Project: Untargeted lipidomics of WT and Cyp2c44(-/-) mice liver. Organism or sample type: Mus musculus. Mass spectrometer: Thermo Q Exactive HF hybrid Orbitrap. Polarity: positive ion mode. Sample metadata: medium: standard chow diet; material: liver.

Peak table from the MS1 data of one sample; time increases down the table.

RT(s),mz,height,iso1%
354,435.345,1.1e6,-
354,563.429,1.1e6,-
354,475.339,1.1e6,-
354,511.250,1.1e6,-
354,503.371,1.1e6,-
354,507.345,1.1e6,-
354,299.147,1.1e6,-
354,519.365,1.1e6,-
354,313.126,1.1e6,-
354,381.152,1.0e6,-
354,311.111,1.0e6,-
354,449.362,1.0e6,-
354,337.163,1.0e6,-
355,934.531,3.8e6,53
355,341.158,3.2e6,-
355,295.116,2.6e6,-
355,731.545,2.6e6,-
355,411.199,2.2e6,-
355,217.018,2.1e6,-
355,296.259,2.1e6,-
355,386.327,2.0e6,-
355,439.231,1.8e6,-
355,355.173,1.7e6,-
355,309.131,1.6e6,-
355,367.173,1.5e6,-
355,463.340,1.5e6,-
355,349.272,1.5e6,-
355,423.199,1.4e6,-
355,383.205,1.2e6,-
355,413.157,1.1e6,-
356,358.368,1.0e7,23
356,452.374,7.9e6,30
356,464.314,5.3e6,32
356,372.311,4.8e6,25
356,433.366,2.3e6,-
356,203.223,1.4e6,-
356,716.399,1.3e6,-
357,393.373,4.8e6,-
357,411.383,2.6e6,-
357,285.222,1.5e6,-
358,666.436,3.8e6,38
358,772.476,1.1e6,-
359,391.203,1.0e7,23
359,408.230,4.2e6,25
359,536.335,3.2e6,-
359,486.415,2.5e6,33
360,658.366,8.9e6,39
360,495.463,2.4e6,-
360,814.440,1.7e6,-
360,469.389,1.2e6,-
360,782.484,1.1e6,-
361,351.326,7.9e6,26
361,466.329,2.5e6,31
362,369.384,2.1e6,-
362,584.417,1.1e6,-
363,426.394,7.8e6,27
363,378.212,2.9e6,18
363,322.186,1.1e6,-
364,672.423,4.7e6,36
365,377.266,2.7e6,-
365,526.446,2.6e6,39
365,534.391,2.0e6,-
365,728.414,1.9e6,-
365,636.405,1.8e6,-
365,537.333,1.7e6,-
366,440.373,1.0e7,33
366,442.331,8.8e6,27
366,1047.736,8.3e6,49
366,494.324,6.6e6,29
366,464.313,5.7e6,38
366,644.393,5.2e6,43
366,874.595,5.1e6,53
366,706.430,4.9e6,36
366,536.370,4.8e6,33
366,878.542,4.7e6,47
366,356.295,4.2e6,-
366,994.551,3.7e6,-
366,860.493,3.6e6,43
366,676.455,2.9e6,-
366,380.315,2.8e6,-
366,396.395,1.9e6,-
366,510.321,1.8e6,-
366,656.393,1.7e6,-
366,410.374,1.7e6,-
366,884.531,1.6e6,-
366,694.430,1.3e6,-
366,509.419,1.2e6,-
366,918.496,1.1e6,-
366,515.352,1.1e6,-
366,896.569,1.1e6,-
366,302.305,1.0e6,-
366,441.393,1.0e6,-
366,328.284,4.3e6,-
366,966.519,4.2e6,45
366,732.446,3.8e6,46
366,740.436,3.7e6,34
366,828.503,3.5e6,42
366,660.424,3.2e6,-
366,892.484,2.9e6,62
366,910.532,2.6e6,46
366,500.430,2.4e6,32
366,438.393,2.2e6,-
366,678.435,2.0e6,-
366,467.296,1.9e6,-
366,962.560,1.9e6,45
366,924.473,1.8e6,-
366,558.354,1.7e6,-
366,351.229,1.7e6,-
366,580.361,1.5e6,-
366,936.548,1.4e6,-
366,367.202,1.4e6,-
366,826.486,1.4e6,-
366,830.518,1.3e6,-
367,496.340,9.8e6,27
367,482.324,6.2e6,-
367,444.404,6.1e6,34
367,480.307,3.1e6,36
367,522.355,3.1e6,31
367,952.503,3.0e6,65
367,510.358,2.6e6,-
367,726.421,2.5e6,-
367,391.203,2.4e6,-
367,524.592,2.2e6,-
367,570.474,1.7e6,38
367,528.426,1.5e6,-
367,500.319,1.2e6,-
367,682.406,1.1e6,-
368,902.541,1.0e7,51
368,673.437,6.4e6,56
368,284.258,5.1e6,-
368,381.336,4.6e6,-
368,556.459,4.2e6,27
368,494.361,4.1e6,32
368,381.298,4.0e6,-
368,286.230,3.8e6,-
368,452.315,2.8e6,-
368,368.315,2.6e6,-
368,334.186,2.6e6,-
368,664.419,2.5e6,-
368,392.228,2.2e6,-
368,496.375,2.1e6,-
368,600.402,2.1e6,-
368,886.548,1.9e6,42
368,995.554,1.9e6,-
368,848.566,1.8e6,45
368,514.445,1.8e6,-
368,862.550,1.7e6,59
368,348.202,1.7e6,-
368,746.461,1.7e6,-
368,564.366,1.6e6,-
368,650.405,1.6e6,-
368,758.573,1.5e6,-
368,677.459,1.4e6,-
368,481.426,1.4e6,-
368,668.414,1.3e6,-
368,880.552,1.2e6,-
368,626.499,1.2e6,-
368,572.453,1.1e6,-
368,598.505,1.1e6,-
368,586.468,1.1e6,-
368,772.478,1.1e6,-
368,463.414,1.1e6,-
369,870.551,8.4e6,51
369,427.282,8.0e6,-
369,303.232,6.8e6,25
369,285.221,4.1e6,-
369,854.556,3.2e6,47
369,868.535,2.7e6,64
369,924.524,2.3e6,53
369,894.545,2.1e6,50
369,542.477,2.1e6,-
369,876.533,2.0e6,-
369,430.390,1.9e6,-
369,844.538,1.9e6,41
369,892.533,1.8e6,-
369,420.259,1.7e6,-
369,403.318,1.7e6,-
369,760.476,1.5e6,-
369,365.266,1.5e6,-
369,554.478,1.4e6,-
369,468.440,1.3e6,-
369,498.450,1.3e6,-
369,662.405,1.3e6,-
369,505.387,1.3e6,-
369,690.398,1.2e6,-
369,519.402,1.2e6,-
369,413.178,1.1e6,-
369,716.451,1.1e6,-
369,287.237,7.6e6,-
369,652.437,7.1e6,37
369,554.176,5.7e6,47
369,453.298,3.5e6,-
369,419.256,3.0e6,-
369,900.524,1.8e6,58
369,518.321,1.7e6,-
369,712.456,1.4e6,-
369,547.434,1.2e6,-
369,449.360,1.1e6,-
369,399.199,1.1e6,-
370,202.216,5.5e6,-
370,341.157,1.9e6,-
370,353.157,1.8e6,-
370,397.183,1.7e6,-
370,339.142,1.7e6,-
370,624.387,1.3e6,-
370,385.184,1.3e6,-
370,297.131,1.2e6,-
370,355.173,1.1e6,-
372,348.288,7.0e6,-
372,295.115,1.9e6,-
372,422.410,1.6e6,-
372,217.018,1.6e6,-
372,638.402,1.5e6,-
372,329.157,1.1e6,-
373,852.541,2.6e6,54
373,802.525,2.1e6,48
373,347.295,1.3e6,-
373,326.306,9.7e6,22
373,541.367,3.2e6,-
373,702.469,2.9e6,-
373,405.334,2.6e6,-
373,658.366,2.2e6,-
373,632.412,1.4e6,-
374,383.352,3.0e6,-
374,846.552,2.7e6,-
374,446.399,2.5e6,-
374,400.378,2.1e6,-
374,341.305,1.8e6,-
374,566.382,1.4e6,-
374,572.488,1.1e6,-
374,496.437,1.1e6,-
374,365.342,1.0e6,-
375,472.399,8.2e6,30
375,710.461,4.8e6,-
375,421.367,3.7e6,22
375,480.405,3.2e6,-
375,436.355,2.9e6,-
375,808.572,2.4e6,40
376,696.446,5.5e6,36
376,700.456,2.0e6,-
376,1313.881,1.2e6,-
377,1131.755,1.6e6,58
378,1069.715,5.5e6,74
378,1571.096,3.6e6,99
378,725.580,1.7e6,53
378,582.424,1.7e6,-
378,1085.690,1.1e6,-
379,440.409,5.6e6,30
379,706.503,5.1e6,39
379,527.354,4.1e6,-
379,850.594,3.5e6,-
379,1058.721,2.4e6,119
379,506.361,2.3e6,-
379,300.989,1.9e6,-
379,261.929,1.6e6,-
379,261.938,1.1e6,-
379,262.180,1.1e6,-
380,521.390,5.6e6,-
380,524.583,5.4e6,25
380,718.400,4.0e6,34
380,521.415,3.8e6,-
380,1145.772,3.5e6,51
380,422.398,2.8e6,-
380,423.383,2.7e6,26
380,349.273,2.2e6,-
380,462.368,2.1e6,-
380,760.476,2.0e6,48
380,468.403,1.9e6,-
381,588.343,6.2e6,-
381,644.390,6.1e6,34
381,322.274,3.7e6,19
381,838.521,2.3e6,64
381,676.453,1.1e6,-
381,297.131,1.1e6,-
382,442.389,8.0e6,30
382,353.266,6.8e6,-
382,498.414,3.7e6,34
382,722.498,2.1e6,43
382,353.157,2.1e6,-
382,477.392,2.0e6,35
382,630.374,1.8e6,33
382,397.183,1.7e6,-
382,405.334,1.2e6,-
382,445.364,1.1e6,-
382,329.157,1.0e6,-
383,736.477,9.6e6,40
383,758.459,3.8e6,43
383,654.399,3.0e6,33
383,551.354,2.6e6,-
383,408.394,2.5e6,25
383,586.386,2.3e6,-
383,748.478,2.1e6,-
383,668.414,2.1e6,-
383,924.522,1.8e6,48
383,874.522,1.6e6,-
383,702.472,1.6e6,49
383,429.298,1.4e6,-
383,416.372,1.3e6,-
383,660.424,1.2e6,-
384,634.426,9.2e6,46
384,1005.689,3.8e6,59
384,414.304,2.6e6,-
384,876.535,2.4e6,48
384,900.523,2.0e6,54
384,712.455,1.9e6,53
384,506.419,1.8e6,-
384,704.451,1.6e6,-
384,690.433,1.3e6,-
384,518.322,1.1e6,-
385,520.279,5.9e6,27
385,348.290,2.5e6,-
386,1444.955,6.9e6,82
386,308.295,3.1e6,-
386,892.531,1.5e6,51
387,1255.807,2.1e6,59
387,408.307,1.1e6,-
387,552.402,5.9e6,30
387,735.576,5.6e6,46
387,344.262,4.1e6,25
387,442.351,2.4e6,-
387,475.376,2.3e6,-
387,808.571,1.8e6,-
387,796.475,1.5e6,-
387,732.482,1.4e6,-
387,672.386,1.2e6,-
387,522.273,1.2e6,-
388,852.541,9.8e6,-
388,341.305,9.7e6,25
388,339.289,8.4e6,22
388,989.658,7.0e6,49
388,464.313,6.3e6,36
388,904.555,5.3e6,-
388,860.494,5.2e6,45
388,709.560,4.4e6,50
388,265.253,4.2e6,-
388,470.421,4.1e6,30
388,453.393,3.5e6,-
388,844.536,3.2e6,49
388,700.456,2.8e6,39
388,822.553,2.6e6,53
388,388.305,2.4e6,-
388,886.548,2.2e6,57
388,928.557,2.0e6,-
388,314.342,2.0e6,-
388,662.440,1.9e6,-
388,592.360,1.7e6,-
388,310.310,1.4e6,-
388,480.383,1.3e6,-
388,985.624,1.3e6,-
388,1061.677,1.1e6,-
388,884.528,1.1e6,-
388,624.387,1.1e6,-
389,442.389,9.8e6,29
389,458.347,8.5e6,28
389,680.451,7.4e6,29
389,814.561,5.7e6,-
389,652.419,5.5e6,34
389,414.394,5.4e6,31
389,397.367,5.3e6,-
389,634.407,5.1e6,-
389,530.321,4.2e6,-
389,896.568,4.0e6,55
389,798.529,2.6e6,52
389,718.255,2.4e6,-
389,898.583,2.3e6,53
389,638.403,2.2e6,-
389,658.408,2.0e6,-
389,676.419,1.9e6,-
389,816.536,1.6e6,-
389,684.424,1.5e6,-
389,772.476,1.4e6,-
389,548.334,1.3e6,-
389,869.539,1.3e6,-
389,602.344,1.1e6,-
389,838.522,1.1e6,-
389,826.484,1.1e6,-
389,759.575,1.0e6,-
389,439.415,1.0e6,-
389,636.425,9.9e6,39
389,576.403,8.8e6,36
389,666.434,4.9e6,42
389,810.493,3.2e6,47
389,920.513,2.4e6,58
389,796.514,2.3e6,-
389,750.492,1.9e6,-
389,692.450,1.8e6,-
389,686.403,1.1e6,-
389,528.427,1.0e6,-
390,664.420,9.5e6,34
390,788.545,7.6e6,48
390,644.393,7.5e6,34
390,688.455,6.3e6,41
390,313.274,5.2e6,-
390,694.466,3.2e6,-
390,432.332,2.8e6,-
390,905.561,2.2e6,-
390,606.377,1.9e6,-
390,886.502,1.8e6,-
390,303.231,1.7e6,-
390,467.410,1.5e6,-
